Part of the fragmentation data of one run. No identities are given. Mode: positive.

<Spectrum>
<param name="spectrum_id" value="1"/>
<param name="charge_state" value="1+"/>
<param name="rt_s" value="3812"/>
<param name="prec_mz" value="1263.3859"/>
<productMz>265.166 281.065 314.940 325.029 326.963 341.098 355.195 356.061 370.174 371.139 415.015 429.236 430.181 445.137 446.219 503.196 504.354 578.135 679.347 807.019 904.399 918.366 977.468 1105.752 1134.162 1186.477 1199.816 1200.526</productMz>
<abundance>0.061 0.291 0.063 0.164 0.115 0.399 0.518 0.187 0.054 0.264 0.155 0.585 0.234 0.162 0.200 1.000 0.159 0.084 0.077 0.156 0.139 0.050 0.117 0.143 0.065 0.444 0.649 0.463</abundance>
</Spectrum>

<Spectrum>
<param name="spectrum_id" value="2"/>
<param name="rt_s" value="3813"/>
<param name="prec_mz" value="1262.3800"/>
<productMz>267.036 281.103 324.973 341.092 355.064 355.961 429.138 443.136 445.116 503.211 519.182 529.526 577.357 651.277 725.185 780.053 815.207 829.394 1016.182 1079.058 1104.449 1116.119 1169.321 1184.418 1185.273 1199.595 1200.453 1244.301</productMz>
<abundance>0.055 0.211 0.127 0.192 0.411 0.040 1.000 0.035 0.116 0.468 0.059 0.033 0.046 0.037 0.066 0.048 0.038 0.048 0.048 0.042 0.044 0.040 0.033 0.098 0.157 0.183 0.045 0.051</abundance>
</Spectrum>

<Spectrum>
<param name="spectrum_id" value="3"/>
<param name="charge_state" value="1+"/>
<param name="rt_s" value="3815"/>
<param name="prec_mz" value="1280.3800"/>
<productMz>359.339 416.284 475.511 584.621 653.455 658.749 673.628 774.596 963.734 983.898 1027.406 1034.873 1154.949 1181.241 1182.115 1206.151 1230.581 1233.808 1249.334</productMz>
<abundance>0.251 0.234 0.470 0.224 0.479 0.375 0.240 0.579 0.220 0.315 0.350 0.199 0.281 0.623 0.122 0.448 0.222 1.000 0.178</abundance>
</Spectrum>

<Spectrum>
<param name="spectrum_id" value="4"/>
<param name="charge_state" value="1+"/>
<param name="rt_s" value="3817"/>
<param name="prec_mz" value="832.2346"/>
<productMz>147.065 149.044 167.055 184.072 207.031 221.083 223.062 225.042 239.094 266.998 268.977 281.050 285.008 295.102 299.060 326.964 341.016 344.975 355.068 359.027 373.079 400.983 415.035 418.994 429.087 460.949 475.002 489.052</productMz>
<abundance>0.027 0.364 0.077 0.120 0.019 0.433 0.013 0.208 0.200 0.048 0.013 0.369 0.297 0.021 0.468 0.031 0.173 0.122 1.000 0.261 0.016 0.104 0.209 0.060 0.049 0.016 0.016 0.016</abundance>
</Spectrum>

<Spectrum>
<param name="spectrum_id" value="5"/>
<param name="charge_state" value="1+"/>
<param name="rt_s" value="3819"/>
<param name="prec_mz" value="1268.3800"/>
<productMz>342.944 355.126 357.032 358.028 359.260 372.078 430.106 431.266 431.951 505.223 506.141 507.129 521.167 597.504 651.615 659.789 678.665 727.385 784.361 843.196 1009.628 1054.206 1151.639 1179.980 1191.184 1205.259 1238.303 1250.218</productMz>
<abundance>0.138 0.347 0.175 0.136 0.364 0.110 0.236 0.264 0.130 0.234 0.288 0.317 0.147 0.209 0.261 0.105 0.120 0.172 0.147 0.235 0.134 0.131 0.327 0.236 1.000 0.406 0.136 0.141</abundance>
</Spectrum>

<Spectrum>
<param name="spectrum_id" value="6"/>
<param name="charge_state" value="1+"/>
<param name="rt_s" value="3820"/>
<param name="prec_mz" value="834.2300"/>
<productMz>149.044 167.055 184.073 221.083 222.083 223.079 225.042 239.094 281.050 282.051 283.047 285.008 286.009 287.006 299.060 300.061 301.057 341.016 343.015 355.068 356.069 357.066 359.027 360.028 361.025 415.035 416.035 417.033</productMz>
<abundance>0.583 0.118 0.288 0.619 0.152 0.137 0.299 0.252 0.447 0.136 0.150 0.317 0.120 0.104 0.534 0.187 0.215 0.165 0.095 1.000 0.494 0.664 0.230 0.120 0.168 0.163 0.120 0.200</abundance>
</Spectrum>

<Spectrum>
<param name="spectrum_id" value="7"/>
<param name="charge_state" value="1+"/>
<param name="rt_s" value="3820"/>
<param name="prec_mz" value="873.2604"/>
<productMz>183.962 275.091 313.945 485.041 506.541 571.429 599.595 616.654 687.782 689.052 689.818 731.703 732.516 737.867 754.690 770.814 785.571 812.673 813.609 814.575 815.757 827.724 829.660 830.613 836.881 854.892 855.898 856.544</productMz>
<abundance>0.065 0.060 0.080 0.074 0.057 0.111 0.847 0.081 0.323 0.118 0.078 0.102 0.065 0.111 0.090 0.060 0.109 0.104 1.000 0.440 0.065 0.175 0.219 0.097 0.066 0.604 0.292 0.058</abundance>
</Spectrum>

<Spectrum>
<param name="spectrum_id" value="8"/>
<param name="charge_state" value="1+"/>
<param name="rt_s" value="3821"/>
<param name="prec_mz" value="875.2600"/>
<productMz>184.032 275.055 506.453 575.786 600.795 601.740 690.758 711.791 712.642 733.753 734.739 735.800 751.635 752.691 756.508 775.885 787.781 798.577 812.180 815.911 816.793 817.861 829.983 831.648 832.767 833.736 857.084 857.921</productMz>
<abundance>0.021 0.022 0.025 0.034 0.022 0.109 0.025 0.036 0.021 0.878 0.604 0.025 0.076 0.069 0.024 0.022 0.024 0.023 0.051 0.059 0.083 0.030 0.074 1.000 0.497 0.045 0.072 0.043</abundance>
</Spectrum>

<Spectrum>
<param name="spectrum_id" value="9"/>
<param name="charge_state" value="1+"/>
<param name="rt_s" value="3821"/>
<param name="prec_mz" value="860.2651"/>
<productMz>184.097 207.998 355.172 503.241 652.745 653.632 674.609 675.683 677.625 693.247 709.470 719.737 737.732 747.324 761.719 762.586 771.674 772.634 773.573 799.682 800.641 801.636 803.402 804.483 816.871 817.704 841.812 842.952</productMz>
<abundance>0.127 0.182 0.283 0.080 0.179 0.196 0.644 0.712 0.163 0.074 0.126 0.138 0.068 0.094 0.084 0.104 0.072 0.476 0.384 0.136 0.448 0.896 1.000 0.404 0.233 0.119 0.322 0.250</abundance>
</Spectrum>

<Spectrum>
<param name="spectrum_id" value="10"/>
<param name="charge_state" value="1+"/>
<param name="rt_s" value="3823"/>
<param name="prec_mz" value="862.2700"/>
<productMz>184.116 207.961 273.312 356.300 431.155 446.293 561.517 583.200 655.686 676.438 677.614 678.609 679.605 721.759 774.198 775.431 788.520 802.015 802.751 803.593 805.507 816.776 817.388 818.598 819.792 844.017 844.715 845.746</productMz>
<abundance>0.054 0.287 0.046 0.078 0.062 0.052 0.046 0.049 0.286 0.054 0.390 0.182 0.070 0.081 0.047 0.361 0.047 0.078 0.917 1.000 0.073 0.059 0.050 0.084 0.049 0.175 0.074 0.071</abundance>
</Spectrum>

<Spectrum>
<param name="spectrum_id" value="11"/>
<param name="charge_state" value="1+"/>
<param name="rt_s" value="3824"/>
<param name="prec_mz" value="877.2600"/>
<productMz>184.058 547.607 595.394 602.814 603.597 621.693 661.504 693.852 694.700 711.625 734.788 735.680 736.759 751.770 778.821 789.773 796.950 800.645 814.005 817.642 818.571 819.645 833.520 834.850 841.854 858.830 859.793 860.750</productMz>
<abundance>0.171 0.038 0.030 0.101 0.101 0.060 0.036 0.073 0.063 0.038 0.061 1.000 0.933 0.054 0.041 0.048 0.040 0.061 0.088 0.118 0.105 0.030 0.281 0.154 0.068 0.052 0.073 0.074</abundance>
</Spectrum>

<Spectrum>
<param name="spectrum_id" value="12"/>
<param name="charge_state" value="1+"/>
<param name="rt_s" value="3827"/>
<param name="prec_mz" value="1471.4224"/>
<productMz>593.382 599.364 625.599 849.603 851.485 855.207 855.861 871.493 872.543 873.551 874.563 875.540 879.769 880.770 895.565 897.616 898.891 899.506 906.521 1217.723 1416.100</productMz>
<abundance>0.062 0.150 0.067 0.135 0.089 0.092 0.209 0.272 0.143 1.000 0.085 0.132 0.125 0.090 0.035 0.115 0.105 0.053 0.080 0.182 0.050</abundance>
</Spectrum>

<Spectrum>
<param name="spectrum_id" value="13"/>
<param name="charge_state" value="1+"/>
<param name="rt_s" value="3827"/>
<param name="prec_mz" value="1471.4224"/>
<productMz>573.478 585.539 624.527 737.443 869.637 870.709 871.641 872.637 873.844 877.299 879.282 895.699 897.651 920.656 923.369 1134.382 1416.016 1452.794</productMz>
<abundance>0.377 0.338 0.192 0.239 0.492 0.165 0.128 0.224 0.826 0.198 1.000 0.403 0.365 0.070 0.454 0.357 0.224 0.115</abundance>
</Spectrum>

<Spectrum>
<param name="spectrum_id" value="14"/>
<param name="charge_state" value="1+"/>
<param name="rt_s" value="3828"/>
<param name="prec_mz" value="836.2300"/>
<productMz>146.981 149.044 151.041 184.072 221.083 222.084 223.079 225.041 239.093 281.050 282.049 283.047 285.008 287.004 299.060 300.061 301.057 355.068 356.068 357.066 358.066 359.061 361.024 417.032 652.596 653.601 776.587 777.592</productMz>
<abundance>0.150 0.272 0.090 0.106 0.249 0.094 0.120 0.130 0.091 0.147 0.091 0.150 0.109 0.110 0.173 0.103 0.194 0.286 0.243 0.473 0.168 0.125 0.124 0.108 1.000 0.358 0.325 0.118</abundance>
</Spectrum>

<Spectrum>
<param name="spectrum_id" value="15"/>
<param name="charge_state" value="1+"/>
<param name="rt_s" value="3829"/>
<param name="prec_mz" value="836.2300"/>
<productMz>267.030 268.008 268.977 281.052 282.068 283.062 284.042 343.100 355.111 356.093 357.096 358.070 359.070 430.111 431.145 432.173 433.174 504.167 505.189 506.147 507.160 580.266 651.594 652.693 776.677 777.661 818.075 819.185</productMz>
<abundance>0.056 0.030 0.045 0.093 0.066 0.104 0.033 0.029 0.281 0.288 0.499 0.211 0.130 0.035 0.062 0.030 0.025 0.026 0.088 0.078 0.052 0.027 0.133 0.049 1.000 0.543 0.032 0.048</abundance>
</Spectrum>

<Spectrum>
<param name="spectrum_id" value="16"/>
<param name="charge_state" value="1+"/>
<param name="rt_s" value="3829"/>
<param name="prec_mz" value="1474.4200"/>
<productMz>599.625 600.619 601.617 602.712 608.621 611.357 621.620 625.667 855.759 856.547 873.556 874.605 875.509 876.331 880.582 899.646 901.673 1193.399 1211.836 1292.084 1411.245 1417.835</productMz>
<abundance>0.377 0.013 0.315 0.012 0.015 0.015 0.019 0.034 0.013 0.027 0.902 0.041 1.000 0.010 0.011 0.025 0.024 0.024 0.012 0.015 0.060 0.025</abundance>
</Spectrum>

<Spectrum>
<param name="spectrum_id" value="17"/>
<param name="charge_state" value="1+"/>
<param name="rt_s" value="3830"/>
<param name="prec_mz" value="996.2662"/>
<productMz>91.020 91.035 126.115 153.843 163.061 223.062 225.043 237.078 238.079 253.780 280.049 285.009 299.060 311.097 314.221 348.781 379.401 417.202 539.903 651.217 766.335 782.596 785.974 875.149</productMz>
<abundance>0.014 0.015 0.012 0.014 0.019 0.106 0.020 1.000 0.244 0.013 0.013 0.020 0.017 0.027 0.014 0.018 0.017 0.014 0.018 0.017 0.015 0.016 0.016 0.015</abundance>
</Spectrum>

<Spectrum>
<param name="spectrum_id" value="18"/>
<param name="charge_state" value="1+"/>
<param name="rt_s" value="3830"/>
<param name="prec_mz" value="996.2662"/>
<productMz>207.001 237.023 237.985 266.923 280.990 311.083 312.113 341.010 341.991 355.096 356.111 371.084 372.124 385.156 429.081 430.112 445.133 446.138 459.213 460.178 519.205 520.171 533.170 608.228 681.315 682.272 835.757 965.278</productMz>
<abundance>0.072 1.000 0.309 0.060 0.071 0.169 0.077 0.057 0.031 0.150 0.068 0.095 0.050 0.039 0.064 0.053 0.063 0.050 0.043 0.061 0.032 0.033 0.031 0.061 0.033 0.064 0.067 0.047</abundance>
</Spectrum>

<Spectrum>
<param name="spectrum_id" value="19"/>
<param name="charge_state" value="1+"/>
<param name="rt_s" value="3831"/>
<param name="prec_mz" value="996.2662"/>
<productMz>206.985 223.105 237.031 266.975 281.025 311.074 324.941 341.054 355.100 371.092 385.143 429.100 445.117 459.158 503.133 519.213 533.249 607.234 681.312 963.440 964.400 977.994 979.044</productMz>
<abundance>0.047 0.013 1.000 0.043 0.067 0.148 0.016 0.057 0.166 0.107 0.058 0.096 0.074 0.061 0.064 0.034 0.045 0.085 0.059 0.016 0.015 0.027 0.017</abundance>
</Spectrum>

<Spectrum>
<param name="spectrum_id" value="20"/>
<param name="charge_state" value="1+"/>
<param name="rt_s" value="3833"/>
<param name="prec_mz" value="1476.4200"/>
<productMz>573.456 599.539 600.614 601.648 602.648 603.608 846.478 847.360 857.845 873.511 874.675 875.630 876.575 877.662 900.396 1033.804 1335.255 1402.324 1430.523 1458.384</productMz>
<abundance>0.058 0.200 0.205 0.340 0.173 0.115 0.041 0.028 0.094 0.197 0.732 0.861 1.000 0.280 0.138 0.017 0.031 0.034 0.022 0.011</abundance>
</Spectrum>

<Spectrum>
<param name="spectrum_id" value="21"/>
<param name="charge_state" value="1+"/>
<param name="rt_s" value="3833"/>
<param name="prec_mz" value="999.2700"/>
<productMz>156.833 166.910 223.062 224.060 237.078 238.079 239.074 311.099 392.220 535.786 561.272 567.286</productMz>
<abundance>0.035 0.037 0.079 0.047 1.000 0.405 0.259 0.050 0.048 0.038 0.042 0.039</abundance>
</Spectrum>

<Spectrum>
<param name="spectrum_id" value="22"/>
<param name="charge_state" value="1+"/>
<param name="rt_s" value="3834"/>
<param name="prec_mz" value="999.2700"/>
<productMz>207.091 237.025 238.010 239.084 240.059 250.995 281.258 282.028 311.086 312.093 341.049 342.955 355.151 356.117 371.043 372.133 373.097 386.285 431.155 432.049 447.125 460.209 505.131 609.212 836.755 967.461 980.911 981.920</productMz>
<abundance>0.067 1.000 0.433 0.320 0.102 0.062 0.055 0.058 0.146 0.102 0.048 0.071 0.078 0.073 0.112 0.093 0.070 0.048 0.049 0.049 0.049 0.046 0.048 0.055 0.051 0.045 0.112 0.080</abundance>
</Spectrum>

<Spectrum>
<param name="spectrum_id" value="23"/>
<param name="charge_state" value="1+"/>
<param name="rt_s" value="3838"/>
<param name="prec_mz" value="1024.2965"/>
<productMz>355.060 417.428 665.695 703.823 727.794 740.706 813.004 836.774 837.747 839.011 914.733 925.749 940.718 948.293 950.817 963.093 965.222 966.348 967.100 967.960 972.334 979.097 982.005 993.386 995.775 1007.096 1007.991 1008.827</productMz>
<abundance>0.074 0.126 0.083 0.081 0.090 0.143 0.159 0.180 0.161 0.130 0.091 0.105 0.123 0.146 0.111 0.077 0.259 0.228 0.116 0.141 0.086 0.135 0.119 0.071 0.077 1.000 0.496 0.093</abundance>
</Spectrum>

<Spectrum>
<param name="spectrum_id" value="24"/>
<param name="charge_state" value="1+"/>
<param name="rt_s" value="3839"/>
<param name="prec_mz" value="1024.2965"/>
<productMz>459.351 592.403 665.195 691.655 697.506 765.661 802.059 835.690 836.691 837.715 839.005 882.934 907.461 924.826 935.906 942.688 947.638 949.812 962.099 963.995 965.728 968.649 978.260 979.878 993.319 1006.059 1006.856 1007.625</productMz>
<abundance>0.099 0.085 0.119 0.083 0.099 0.087 0.089 0.256 0.257 0.126 0.102 0.116 0.082 0.096 0.144 0.081 0.092 0.153 0.081 0.205 0.132 0.079 0.099 0.083 0.083 1.000 0.378 0.108</abundance>
</Spectrum>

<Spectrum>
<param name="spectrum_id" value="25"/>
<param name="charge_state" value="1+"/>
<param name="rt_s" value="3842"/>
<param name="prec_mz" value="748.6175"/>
<productMz>184.037 185.049 364.270 385.250 510.448 605.645 607.623 624.662 650.649 692.236 703.723 705.581 730.644</productMz>
<abundance>1.000 0.014 0.190 0.077 0.013 0.018 0.106 0.017 0.018 0.012 0.010 0.014 0.052</abundance>
</Spectrum>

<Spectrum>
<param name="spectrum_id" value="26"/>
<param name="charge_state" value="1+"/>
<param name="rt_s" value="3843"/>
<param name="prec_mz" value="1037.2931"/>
<productMz>402.405 403.282 415.268 428.384 431.231 432.461 442.286 541.879 548.580 755.744 756.571 804.558 857.389 875.850 938.721 951.186 953.974 976.208 977.291 978.076 978.921 981.001 985.870 1002.097 1003.470 1020.007 1021.029 1024.505</productMz>
<abundance>0.171 0.209 0.169 0.135 0.123 0.255 0.093 0.107 0.092 0.167 0.233 0.096 0.144 0.104 0.166 0.134 0.122 0.107 0.117 0.146 0.094 0.108 0.241 0.160 0.149 0.546 1.000 0.136</abundance>
</Spectrum>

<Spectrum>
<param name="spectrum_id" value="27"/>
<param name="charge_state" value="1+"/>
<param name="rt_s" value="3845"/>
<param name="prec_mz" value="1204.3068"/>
<productMz>267.056 297.000 324.986 340.995 342.087 355.142 356.173 371.107 429.232 445.169 446.110 520.493 575.435 607.405 771.778 812.727 823.951 835.713 842.984 962.810 999.139 1060.799 1077.904 1111.102 1144.169 1145.305 1151.370 1187.251</productMz>
<abundance>0.409 0.266 0.362 0.840 0.836 0.715 0.383 0.431 1.000 0.566 0.309 0.751 0.255 0.250 0.362 0.491 0.367 0.378 0.310 0.248 0.418 0.276 0.237 0.282 0.260 0.444 0.287 0.471</abundance>
</Spectrum>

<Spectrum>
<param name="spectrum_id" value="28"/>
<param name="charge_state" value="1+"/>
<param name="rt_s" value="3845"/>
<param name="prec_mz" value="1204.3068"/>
<productMz>266.974 341.320 355.131 371.233 429.241 445.152 564.727 786.005 796.487 809.656 823.838 831.064 893.989 914.288 927.088 983.237 985.731 988.122 1056.308 1077.316 1136.311 1146.014 1160.174 1172.320 1174.048 1180.081 1186.039 1187.364</productMz>
<abundance>0.211 0.134 1.000 0.434 0.499 0.579 0.112 0.131 0.128 0.129 0.112 0.113 0.113 0.101 0.145 0.124 0.097 0.108 0.121 0.112 0.107 0.230 0.185 0.090 0.103 0.099 0.417 0.196</abundance>
</Spectrum>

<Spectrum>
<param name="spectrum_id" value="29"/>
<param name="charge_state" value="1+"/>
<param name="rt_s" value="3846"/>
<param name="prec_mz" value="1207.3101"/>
<productMz>324.958 343.043 356.168 357.733 371.069 428.943 431.212 600.524 612.595 621.587 782.726 822.802 838.658 882.083 958.155 964.178 984.945 1074.926 1107.736 1145.329 1148.116 1148.829 1160.591 1162.163 1163.237 1164.085 1189.310 1190.061</productMz>
<abundance>0.345 0.380 0.532 0.417 1.000 0.341 0.426 0.389 0.581 0.336 0.410 0.520 0.417 0.426 0.364 0.467 0.433 0.402 0.341 0.349 0.352 0.350 0.564 0.366 0.329 0.508 0.636 0.622</abundance>
</Spectrum>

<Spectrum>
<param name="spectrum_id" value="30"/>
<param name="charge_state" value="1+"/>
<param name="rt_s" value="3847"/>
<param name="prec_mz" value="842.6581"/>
<productMz>183.989 655.790 656.673 657.649 701.777 757.699 782.565 783.713 784.797 795.737 823.987 824.829</productMz>
<abundance>1.000 0.018 0.024 0.303 0.028 0.093 0.041 0.049 0.048 0.012 0.034 0.077</abundance>
</Spectrum>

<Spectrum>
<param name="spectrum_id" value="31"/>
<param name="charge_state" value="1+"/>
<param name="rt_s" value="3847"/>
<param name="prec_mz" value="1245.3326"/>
<productMz>616.608 651.523 734.613 756.611 832.041 845.623 902.346 932.293 942.838 953.789 968.173 970.198 976.792 1015.762 1105.216 1145.168 1165.513 1183.137 1186.090 1187.320 1189.174 1199.986 1202.020 1203.271 1204.384 1228.462 1229.197 1237.230</productMz>
<abundance>0.223 0.232 0.253 0.275 0.281 0.205 0.291 0.402 0.214 0.254 0.233 0.350 0.265 0.228 0.273 0.211 0.200 0.256 0.459 0.207 0.308 0.421 0.306 0.241 0.248 0.462 1.000 0.297</abundance>
</Spectrum>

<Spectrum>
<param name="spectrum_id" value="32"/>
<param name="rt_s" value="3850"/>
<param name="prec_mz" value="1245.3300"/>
<productMz>316.119 393.264 594.546 620.711 697.430 799.811 828.785 840.114 841.870 845.283 852.557 854.580 910.790 911.816 951.129 959.091 961.631 1083.120 1091.809 1157.018 1184.403 1185.150 1187.394 1188.000 1199.309 1213.971 1227.180 1228.250</productMz>
<abundance>0.191 0.369 0.174 0.321 0.176 0.396 0.188 0.178 0.222 0.268 0.241 0.192 0.511 0.224 0.218 0.277 0.210 0.461 0.235 0.223 0.238 0.398 0.354 0.203 0.376 0.202 0.961 1.000</abundance>
</Spectrum>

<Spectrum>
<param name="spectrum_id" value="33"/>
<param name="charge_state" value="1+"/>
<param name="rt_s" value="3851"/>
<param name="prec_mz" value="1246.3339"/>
<productMz>339.337 386.091 425.270 490.154 505.536 603.672 638.528 746.681 753.346 795.942 802.686 812.951 859.778 924.951 1007.751 1026.119 1056.208 1080.049 1080.965 1081.848 1087.975 1101.187 1160.109 1188.166 1190.161 1191.394 1218.702 1231.238</productMz>
<abundance>0.312 0.312 0.542 0.462 0.814 0.525 0.476 0.512 0.383 0.490 0.448 0.387 0.386 0.330 0.704 0.443 0.502 0.351 0.728 0.430 0.368 0.298 0.366 1.000 0.340 0.412 0.684 0.658</abundance>
</Spectrum>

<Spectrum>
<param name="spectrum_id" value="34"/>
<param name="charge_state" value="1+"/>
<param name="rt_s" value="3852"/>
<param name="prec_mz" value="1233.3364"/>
<productMz>325.004 371.148 429.264 555.525 590.511 601.264 740.888 757.232 826.839 866.235 896.825 899.983 903.838 915.968 941.140 1026.831 1060.521 1092.314 1103.899 1136.755 1145.072 1169.242 1173.787 1176.931 1180.174 1183.969 1188.901 1215.068</productMz>
<abundance>0.309 0.509 0.122 0.147 0.261 0.118 0.117 0.146 0.227 0.149 0.192 0.124 0.155 0.210 0.193 0.163 0.275 0.365 0.145 0.161 0.186 0.152 0.340 0.123 0.118 0.121 0.156 1.000</abundance>
</Spectrum>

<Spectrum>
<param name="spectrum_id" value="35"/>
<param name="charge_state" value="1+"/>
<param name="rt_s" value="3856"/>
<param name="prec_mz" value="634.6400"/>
<productMz>95.085 97.101 109.101 121.101 135.116 252.267 253.271 254.274 264.268 265.271 266.274 268.299 282.278 283.281 284.284 286.309 366.372 368.387 369.390 370.394 393.391 615.623 616.634 634.641</productMz>
<abundance>0.021 0.015 0.014 0.020 0.015 0.132 0.125 0.033 0.925 1.000 0.255 0.179 0.250 0.263 0.067 0.032 0.011 0.023 0.045 0.019 0.013 0.053 0.140 0.054</abundance>
</Spectrum>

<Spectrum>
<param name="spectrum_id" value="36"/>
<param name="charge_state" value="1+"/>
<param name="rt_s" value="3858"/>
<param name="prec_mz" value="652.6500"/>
<productMz>297.247 311.336 589.663 607.595 616.761 632.659 633.603 634.675 635.577</productMz>
<abundance>0.023 0.018 0.025 0.052 0.019 0.014 0.014 1.000 0.060</abundance>
</Spectrum>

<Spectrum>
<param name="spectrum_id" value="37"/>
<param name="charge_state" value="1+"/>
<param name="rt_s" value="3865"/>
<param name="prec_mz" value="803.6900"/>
<productMz>184.020 185.027 186.005 662.688 744.665 759.739 760.629 784.777 785.761</productMz>
<abundance>1.000 0.175 0.042 0.163 0.010 0.033 0.036 0.088 0.191</abundance>
</Spectrum>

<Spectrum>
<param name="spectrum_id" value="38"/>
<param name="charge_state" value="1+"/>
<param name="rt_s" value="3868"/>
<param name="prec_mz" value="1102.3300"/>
<productMz>149.044 163.060 181.070 221.083 223.062 224.062 225.042 237.078 238.079 239.075 281.049 299.061 311.096 312.098</productMz>
<abundance>0.021 0.050 0.020 0.015 0.063 0.013 0.034 1.000 0.227 0.145 0.013 0.014 0.057 0.014</abundance>
</Spectrum>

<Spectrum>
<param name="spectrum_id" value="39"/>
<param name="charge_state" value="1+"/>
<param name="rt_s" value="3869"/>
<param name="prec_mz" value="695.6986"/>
<productMz>311.248 329.291 395.328 397.206 398.413 413.469 414.355 438.339 439.419 549.499 551.551 552.521 563.078 571.476 572.552 593.061 597.571 598.608 632.664 635.641 637.584 639.401 650.383 651.357 659.619 660.610 677.647 678.578</productMz>
<abundance>0.087 0.061 0.065 0.065 0.076 0.145 0.092 0.322 0.723 0.074 0.068 0.161 0.071 0.732 0.065 0.060 0.252 0.073 0.116 0.091 0.061 0.145 0.732 0.069 0.072 0.135 1.000 0.302</abundance>
</Spectrum>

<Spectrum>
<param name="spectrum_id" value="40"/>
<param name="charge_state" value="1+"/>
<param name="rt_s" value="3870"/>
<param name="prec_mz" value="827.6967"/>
<productMz>184.004 184.948 551.620 571.463 575.418 642.632 643.636 644.656 685.698 686.641 766.571 767.655 768.646 769.667 783.592 784.564 809.060 809.789 810.847</productMz>
<abundance>1.000 0.017 0.010 0.030 0.020 0.028 0.014 0.011 0.018 0.096 0.062 0.408 0.155 0.017 0.021 0.013 0.041 0.253 0.018</abundance>
</Spectrum>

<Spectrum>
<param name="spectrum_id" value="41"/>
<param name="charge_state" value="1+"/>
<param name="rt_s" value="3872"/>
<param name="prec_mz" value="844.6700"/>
<productMz>184.006 185.117 186.077 195.038 550.620 561.492 562.458 587.729 588.555 616.677 659.678 660.726 661.712 703.657 746.617 756.766 781.753 784.164 784.788 785.736 786.647 798.998 799.840 801.661 808.864 825.858 826.804 827.821</productMz>
<abundance>0.686 0.133 0.048 0.060 0.027 0.030 0.032 0.069 0.142 0.032 1.000 0.026 0.024 0.062 0.023 0.026 0.025 0.029 0.142 0.199 0.086 0.030 0.152 0.050 0.030 0.073 0.350 0.028</abundance>
</Spectrum>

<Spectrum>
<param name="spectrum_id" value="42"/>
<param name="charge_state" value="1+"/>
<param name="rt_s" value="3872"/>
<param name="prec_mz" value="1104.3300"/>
<productMz>149.044 163.060 184.071 213.073 223.062 225.053 237.078 238.078 239.075 240.074 241.071 311.096 312.096 358.069 460.202 610.441 614.059 651.215 705.729 801.301 1012.136</productMz>
<abundance>0.028 0.060 0.018 0.017 0.055 0.027 1.000 0.378 0.370 0.056 0.020 0.048 0.029 0.021 0.017 0.018 0.017 0.020 0.020 0.021 0.018</abundance>
</Spectrum>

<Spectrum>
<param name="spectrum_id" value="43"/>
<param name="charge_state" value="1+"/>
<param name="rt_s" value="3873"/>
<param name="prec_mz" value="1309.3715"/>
<productMz>327.013 354.964 357.019 429.194 503.186 505.343 579.016 661.531 682.308 701.700 757.002 769.584 1007.995 1064.234 1110.086 1118.808 1206.148 1220.245 1222.363 1236.236 1260.840 1261.519 1274.421 1275.665 1278.997</productMz>
<abundance>0.080 0.388 0.334 0.243 0.043 0.094 0.115 0.159 0.073 0.127 0.222 0.036 0.238 0.144 0.199 0.066 0.100 0.247 0.110 0.225 1.000 0.589 0.048 0.223 0.057</abundance>
</Spectrum>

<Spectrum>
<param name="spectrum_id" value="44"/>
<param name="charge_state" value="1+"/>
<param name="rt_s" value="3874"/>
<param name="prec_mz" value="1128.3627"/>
<productMz>355.260 376.935 544.611 633.606 724.693 756.701 771.797 808.053 829.232 830.379 859.862 893.662 894.889 911.016 1003.933 1021.388 1027.781 1038.283 1039.011 1051.324 1052.288 1052.959 1083.739 1084.767 1085.824 1094.070 1110.837 1111.936</productMz>
<abundance>0.049 0.113 0.047 0.150 0.112 0.074 0.051 0.064 0.082 0.054 0.073 0.077 0.085 0.081 0.068 0.058 0.096 0.104 0.117 0.162 1.000 0.060 0.282 0.313 0.205 0.070 0.115 0.078</abundance>
</Spectrum>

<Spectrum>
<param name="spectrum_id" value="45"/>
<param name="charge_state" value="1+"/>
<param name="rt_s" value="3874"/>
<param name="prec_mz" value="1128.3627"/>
<productMz>237.240 295.101 311.095 421.366 698.319 755.412 829.408 840.046 886.104 886.825 909.811 940.191 957.911 986.166 1007.224 1050.825 1051.550 1052.656 1054.038 1055.433 1068.126 1079.600 1082.397 1083.635 1092.536 1110.201 1111.092 1112.201</productMz>
<abundance>0.087 0.040 0.062 0.046 0.064 0.046 0.109 0.150 0.045 0.040 0.039 0.047 0.044 0.045 0.048 0.220 1.000 0.056 0.103 0.052 0.055 0.043 0.062 0.305 0.068 0.200 0.040 0.046</abundance>
</Spectrum>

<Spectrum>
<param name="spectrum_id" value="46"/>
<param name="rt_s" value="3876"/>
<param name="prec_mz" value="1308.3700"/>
<productMz>279.310 281.070 326.996 341.096 355.087 356.146 371.244 415.057 429.171 445.171 503.131 651.163 699.003 724.698 815.834 946.718 1120.392 1147.860 1176.318 1243.464 1246.277 1258.859 1259.536 1273.319 1290.008</productMz>
<abundance>0.067 0.078 0.045 0.160 0.309 0.049 0.058 0.071 0.228 0.019 0.153 0.030 0.046 0.071 0.035 0.046 0.061 0.043 0.014 0.040 0.022 1.000 0.986 0.302 0.089</abundance>
</Spectrum>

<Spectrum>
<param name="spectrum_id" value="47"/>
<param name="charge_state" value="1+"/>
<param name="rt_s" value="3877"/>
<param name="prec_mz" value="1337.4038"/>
<productMz>281.028 325.127 328.008 341.094 343.049 343.675 355.152 356.110 357.093 370.137 372.233 373.031 415.211 429.125 430.332 431.176 503.126 504.209 505.154 519.209 651.429 997.079 1064.094 1210.169 1216.409 1260.271 1275.273 1320.172</productMz>
<abundance>0.051 0.050 0.048 0.111 0.227 0.091 1.000 0.321 0.199 0.104 0.085 0.107 0.237 0.725 0.302 0.388 0.310 0.117 0.070 0.096 0.050 0.092 0.137 0.096 0.073 0.114 0.482 0.189</abundance>
</Spectrum>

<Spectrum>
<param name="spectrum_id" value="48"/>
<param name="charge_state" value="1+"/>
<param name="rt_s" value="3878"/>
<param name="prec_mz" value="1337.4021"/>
<productMz>325.743 327.201 341.100 342.171 355.147 356.242 414.123 429.191 430.231 503.244 504.271 519.006 717.392 754.414 800.016 852.546 864.739 903.399 904.233 978.470 1187.096 1244.459 1258.163 1258.809 1260.427 1273.395 1274.484 1278.495</productMz>
<abundance>0.291 0.163 0.130 0.116 1.000 0.207 0.163 0.618 0.096 0.442 0.434 0.265 0.125 0.132 0.127 0.217 0.106 0.121 0.094 0.110 0.145 0.183 0.118 0.212 0.478 0.299 0.367 0.172</abundance>
</Spectrum>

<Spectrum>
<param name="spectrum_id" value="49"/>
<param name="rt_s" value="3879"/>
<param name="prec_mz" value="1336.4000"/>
<productMz>281.203 282.297 325.049 326.979 341.137 355.072 371.128 415.044 429.148 445.126 445.732 503.201 577.308 725.272 736.815 806.809 889.278 903.356 909.689 946.912 1174.167 1258.593 1259.458 1272.164 1273.464 1278.326 1318.299 1319.091</productMz>
<abundance>0.477 0.054 0.191 0.065 0.439 0.895 0.059 0.067 0.833 0.252 0.056 1.000 0.321 0.136 0.083 0.056 0.304 0.101 0.075 0.113 0.072 0.174 0.552 0.060 0.978 0.086 0.061 0.111</abundance>
</Spectrum>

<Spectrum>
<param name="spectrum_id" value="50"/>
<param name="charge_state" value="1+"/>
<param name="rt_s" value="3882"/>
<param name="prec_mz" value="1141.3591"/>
<productMz>345.188 379.145 442.501 487.461 503.361 525.421 640.783 680.435 711.845 739.930 784.542 792.542 817.134 826.779 837.834 846.268 847.363 856.699 880.237 900.864 925.956 986.977 1006.719 1021.249 1082.225 1082.843 1122.906 1123.990</productMz>
<abundance>0.095 0.077 0.197 0.150 0.190 0.120 0.096 0.210 0.144 0.176 0.133 0.244 0.126 0.225 0.114 0.135 0.139 0.144 0.079 0.084 0.110 0.124 0.121 0.338 0.145 0.099 1.000 0.671</abundance>
</Spectrum>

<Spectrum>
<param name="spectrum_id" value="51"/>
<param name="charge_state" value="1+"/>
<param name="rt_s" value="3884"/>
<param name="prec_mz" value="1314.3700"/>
<productMz>1092.635 1265.039 1266.221</productMz>
<abundance>0.230 1.000 0.289</abundance>
</Spectrum>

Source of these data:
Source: Mus musculus
MS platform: LTQ Orbitrap Velos
Run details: time: 4 days; material: lung; method: lipidomics LC-MS/MS positive mode, LTQ Orbitrap Velos
Study: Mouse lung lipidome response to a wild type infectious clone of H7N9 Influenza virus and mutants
